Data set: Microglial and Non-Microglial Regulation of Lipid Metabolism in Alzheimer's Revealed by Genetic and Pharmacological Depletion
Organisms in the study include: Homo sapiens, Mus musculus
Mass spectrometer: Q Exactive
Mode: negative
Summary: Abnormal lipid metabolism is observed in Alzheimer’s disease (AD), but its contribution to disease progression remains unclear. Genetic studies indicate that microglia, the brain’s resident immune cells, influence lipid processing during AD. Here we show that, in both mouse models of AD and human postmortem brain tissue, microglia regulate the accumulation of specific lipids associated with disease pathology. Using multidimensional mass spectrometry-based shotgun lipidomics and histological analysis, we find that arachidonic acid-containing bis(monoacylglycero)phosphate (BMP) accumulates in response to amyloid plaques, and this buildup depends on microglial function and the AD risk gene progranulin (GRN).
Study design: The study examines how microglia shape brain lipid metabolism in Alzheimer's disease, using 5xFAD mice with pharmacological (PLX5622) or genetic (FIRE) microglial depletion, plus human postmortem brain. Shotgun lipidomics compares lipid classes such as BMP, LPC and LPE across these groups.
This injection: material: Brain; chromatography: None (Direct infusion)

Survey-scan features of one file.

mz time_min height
851.521 1.37 5.2e4
804.934 1.39 5.0e4
759.469 1.39 5.2e4
919.596 1.39 5.0e4
744.478 1.39 4.9e4
750.481 1.39 4.5e4
626.525 1.40 4.3e4
818.606 1.42 4.4e4
783.568 1.44 5.0e4
753.559 1.44 4.8e4
632.445 1.44 4.7e4
862.468 1.44 4.7e4
903.520 1.44 4.3e4
932.491 1.45 5.4e4
809.562 1.45 5.4e4
715.565 1.45 5.2e4
772.579 1.45 4.9e4
849.593 1.46 5.3e4
851.588 1.46 4.8e4
736.437 1.46 4.7e4
629.373 1.46 4.1e4
590.497 1.46 5.0e4
792.933 1.46 4.9e4
814.513 1.47 5.4e4
591.399 1.48 4.4e4
650.400 1.49 5.3e4
852.523 1.51 5.4e4
568.265 1.51 4.2e4
658.430 1.53 5.4e4
715.564 1.53 5.0e4
802.494 1.53 4.4e4
810.596 1.53 3.7e4
923.608 1.53 4.2e4
852.638 1.55 4.4e4
770.932 1.56 5.5e4
824.351 1.57 5.3e4
820.539 1.57 5.1e4
919.596 1.58 5.4e4
738.537 1.58 4.0e4
775.931 1.59 5.4e4
